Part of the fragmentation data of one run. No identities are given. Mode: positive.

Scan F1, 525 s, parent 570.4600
intense | 89.0609
moderate | 57.0710 60.0456 71.0868 133.0871
faint | 69.0711 81.0711 85.1024 87.0452 93.0713 95.0868 109.1022 121.1023 175.0463 262.2551 272.0543

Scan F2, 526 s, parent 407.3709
intense | 81.0711 95.0868 107.0868 109.1024 121.1024 123.1180 133.1023 135.1181 147.1180 149.1337 203.1811
moderate | 69.0711 93.0711 105.0712 119.0869 137.1338 145.1024 159.1182 161.1337 163.1494 173.1340 175.1498 177.1658 187.1494 189.1655 201.1657 215.1813 407.3715

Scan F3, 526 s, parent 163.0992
intense | 54.0350 81.0460 122.0725 135.0453 136.0881 163.0992
moderate | 95.0616 117.0348 145.0297
faint | 55.0384 68.0507 79.0554 82.0538 83.0617 89.0398 97.0772 107.0504 107.0615 107.0869 110.0726 113.9650 120.0570 121.0648 121.0772 123.0801 136.0490 140.0829 146.0723

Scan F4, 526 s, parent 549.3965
intense | 69.0710 81.0711 83.0115 311.2968
moderate | 93.0710 95.0866 107.0870
faint | 55.0556 57.0711 58.0665 67.0556 79.0555 89.0611 105.0713 109.1026 119.0872 121.1026 123.1186 133.1028 135.1179 145.1023 146.9669 197.1371 312.3012 353.8287

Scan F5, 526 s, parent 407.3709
intense | 81.0711 95.0868 107.0868 109.1024 121.1024 123.1181 135.1181 147.1181 149.1338 203.1812
moderate | 69.0711 83.0867 93.0711 105.0711 119.0868 133.1024 137.1337 145.1026 159.1182 161.1338 163.1496 173.1338 175.1497 187.1497 189.1654 201.1653 215.1816 407.3711

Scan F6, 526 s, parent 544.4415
intense | 81.0711 95.0869
moderate | 69.0711 83.0866 93.0711 105.0711 107.0868 109.1024 119.0867 121.1024 123.1182 133.1025 135.1184 145.1027 147.1182 149.1339
faint | 57.0711 67.0554 79.0554 91.0555 111.1176 131.0867 137.1339 159.1187 161.1330 163.1507 187.1510 201.1651

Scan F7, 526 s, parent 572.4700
intense | 89.0611
moderate | 50.9674 57.0713 71.0871 79.0561 83.0869 262.2545

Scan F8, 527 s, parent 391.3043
intense | 69.0711 149.0247
moderate | 57.0711 71.0866 83.0867 89.0609 121.0660
faint | 55.0553 81.0709 93.0710 95.0869 105.0706 107.0867 109.1023 119.0865 121.1023 135.0815 145.1023 147.0817 157.0661 171.0819 171.1181 187.1491 199.1496 211.1135 237.1282 251.1448 265.1607

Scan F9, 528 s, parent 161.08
intense | 120.0568 121.0647 161.0835
moderate | 68.0506 79.0303 93.0459 134.0725
faint | 54.0349 66.0349 67.0302 69.0458 80.0381 81.0459 92.0505 95.0617 96.0456 105.0712 107.0615 108.0568 111.0564 119.0616 119.0866 132.0565 133.0646 133.1024 135.0678 138.0674 159.0680

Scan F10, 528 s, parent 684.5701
intense | 89.0609
moderate | 57.0711 71.0867 85.1023 133.0871
faint | 69.0710 73.0661 83.0867 87.0453 97.1025 177.1134

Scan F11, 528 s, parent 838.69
intense | 838.6981
faint | 81.0711 85.0775 95.0868 105.0714 553.4136 554.4189

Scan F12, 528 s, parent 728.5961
intense | 89.0609
moderate | 57.0711 71.0867 85.1024 87.0452 133.0872
faint | 58.0663 69.0710 73.0660 83.0868 85.0772 97.0772 97.1025 117.0924 177.1133

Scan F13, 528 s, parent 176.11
intense | 82.0537 134.0724 135.0802 176.1071
moderate | 93.0458 94.0537 95.0615 135.0681
faint | 54.0350 67.0428 68.0506 81.0459 83.0615 96.0696 107.0615 108.0574 108.0693 109.0772 119.0866 120.0568 122.0727 133.1022 136.0754 136.0875 145.0295 148.0881 149.0830 161.0835

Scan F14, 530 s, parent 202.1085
intense | 161.0819
moderate | 120.0556 202.1086
faint | 68.0499 79.0294 93.0451 95.0606 96.0447 119.0605 121.0638 122.0710 134.0711 145.1008 159.1170 162.0884 175.0974 179.0924

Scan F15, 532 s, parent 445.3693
intense | 57.0708 69.0707 71.0863 81.0707 83.0863 95.0863 97.1019 139.0759
moderate | 55.0552 85.1019 93.0706 107.0863 109.1019 111.0814 111.1176 121.1016 123.1172 135.1173 137.0606 149.1331 151.0761 163.1482 165.0549 165.0916 177.0919 179.0712 203.1071
faint | 193.0866

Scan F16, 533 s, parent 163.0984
intense | 54.0348 81.0456 122.0720 136.0875 163.0984
moderate | 95.0611
faint | 56.0505 68.0503 80.0376 82.0534 83.0611 97.0768 107.0609 107.0863 110.0721 113.9644 120.0563 121.0645 121.0768 123.0794 135.0447 140.0825 145.0289 146.0717

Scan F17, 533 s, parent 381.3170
intense | 81.0707 161.1331 163.1487 269.2274
moderate | 93.0707 95.0864 105.0709 107.0862 109.1018 119.0864 121.1021 133.1018 135.1174 137.0966 145.1018 147.1174 149.0969 149.1332 159.1176 173.1335 175.1490 177.1643 187.1489 189.1644 199.1490 201.1644 219.1749 381.3161

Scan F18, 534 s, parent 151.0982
intense | 110.0718 111.0796 151.0979
moderate | 68.0502 69.0454 109.0767 124.0873 134.0715
faint | 56.0503 58.0659 59.0612 64.0320 67.0298 68.0333 70.0658 81.0455 82.0658 83.0610 84.0563 93.0453 94.0658 95.0611 97.0765 107.0609 108.0563 122.0716 123.0920 135.0918

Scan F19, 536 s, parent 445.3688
intense | 57.0707 69.0706 81.0705 83.0861 95.0860 139.0755
moderate | 55.0550 67.0549 71.0862 85.1017 93.0705 97.1018 107.0859 109.1017 111.0810 111.1171 121.1014 123.1171 135.1168 137.0599 149.1331 151.0756 163.1482 165.0546 165.0910
faint | 79.0549 177.0911 203.1077

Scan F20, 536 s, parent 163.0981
intense | 54.0347 81.0454 122.0717 136.0872 163.0980
moderate | 95.0609
faint | 56.0503 68.0501 72.9378 80.0375 82.0532 83.0608 97.0765 98.0716 107.0607 107.0860 109.0763 110.0717 113.9640 120.0562 121.0643 121.0764 123.0803 131.9747 135.0443 140.0820 145.0285 146.0713

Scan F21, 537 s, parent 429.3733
intense | 165.0912
moderate | 57.0707 64.0292 69.0706 71.0862 81.0706 83.0861 85.1019 95.0861 97.1017 109.1015 121.1014 149.0964 163.1118 175.1120 191.1068 205.1224
faint | 55.0549 93.0702 111.1172 123.0806 123.1171 133.1012 145.1014 159.1171 164.0833 173.1329 177.0910

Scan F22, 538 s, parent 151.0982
intense | 110.0722 111.0800 151.0984
moderate | 68.0504 69.0457 109.0770 124.0877 134.0720
faint | 56.0505 58.0661 59.0614 67.0301 68.0335 70.0661 81.0457 82.0661 83.0613 84.0566 85.0772 93.0455 94.0660 95.0612 97.0770 107.0612 122.0721 123.0926 133.0767 135.0925

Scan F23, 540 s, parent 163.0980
intense | 54.0346 81.0453 122.0716 136.0870 163.0979
moderate | 95.0608 113.9639
faint | 56.0503 64.0690 68.0501 72.9378 80.0376 82.0532 83.0608 97.0765 105.0452 107.0610 107.0859 109.0765 110.0717 120.0559 121.0641 121.0763 123.0801 131.9742 135.0443 140.0820 146.0716

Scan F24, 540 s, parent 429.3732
intense | 165.0912
moderate | 57.0707 71.0862 149.0963 163.1119 177.0912 191.1068 205.1225
faint | 69.0706 81.0704 83.0862 85.1017 95.0861 97.1016 109.1015 135.0806 137.0960 159.1168 164.0835 166.0946 175.1119 187.1119 203.1065 219.1385

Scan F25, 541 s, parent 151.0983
intense | 110.0719 111.0797 151.0980
moderate | 68.0503 69.0455 83.0610 109.0767 124.0874 134.0716
faint | 56.0503 58.0660 59.0611 67.0299 68.0333 70.0659 81.0455 82.0659 84.0563 93.0453 94.0657 95.0611 97.0767 107.0608 110.0836 122.0718 123.0919 133.0764 135.0922

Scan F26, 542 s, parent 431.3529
intense | 167.0705
moderate | 57.0707 69.0706 71.0862 81.0704 83.0862 85.1018 95.0861 151.0756 165.0549 165.0912 166.0944 189.0910 193.0861 207.1019
faint | 55.0549 97.1016 109.1017 137.0597 164.0830 168.0743 175.0759 177.0912 179.0707 179.1069 203.1071 217.1221 221.1171

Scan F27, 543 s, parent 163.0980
intense | 54.0346 81.0453 122.0716 136.0871 163.0979
moderate | 95.0609 113.9640
faint | 68.0501 72.9378 80.0376 82.0530 83.0610 97.0764 98.0717 107.0607 107.0858 110.0717 120.0560 121.0643 121.0763 123.0803 131.9745 137.0907 140.0820 146.0716

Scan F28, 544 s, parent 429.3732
intense | 165.0910
moderate | 57.0706 71.0862 149.0961 163.1117 177.0909 191.1068 205.1227
faint | 64.0319 64.0357 69.0705 81.0704 83.0860 85.1017 95.0860 97.1015 109.1014 121.1012 137.0958 159.1167 164.0833 166.0942 175.1121 177.1274 187.1123 201.1274 219.1381

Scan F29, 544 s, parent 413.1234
intense | 192.0780 199.0390
moderate | 131.0494 132.0571 160.0516 161.0597 167.0704 177.0547 191.0706
faint | 69.0705 71.0862 81.0703 93.0705 95.0856 123.0812 123.1169 163.0391 176.0462 179.0703 180.0778 193.0826 200.0424 207.0648 209.0805 217.0508 265.0876 275.0695 321.0752

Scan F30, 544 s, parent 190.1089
intense | 107.0609 148.0869 149.0821 190.1083
moderate | 66.0345 67.0298 80.0501 108.0561 110.0715 122.0715 124.0871 150.0899 163.0979 173.0821
faint | 81.0452 83.0610 95.0609 95.0860 97.0765 109.0766 111.0794 121.0760 123.0666 132.0559 147.0662 147.1172 150.1029 167.0068

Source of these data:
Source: Euphorbiaceae
Instrument: Q-Exactive Plus
Preparation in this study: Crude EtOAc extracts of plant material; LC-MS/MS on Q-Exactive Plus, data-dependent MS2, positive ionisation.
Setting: New Caledonia
Extract: ethyl acetate
Method: Q-Exactive Plus, ddMS2, positive mode
Material: plant crude extract
Project: New Caledonian Euphorbiaceae part2
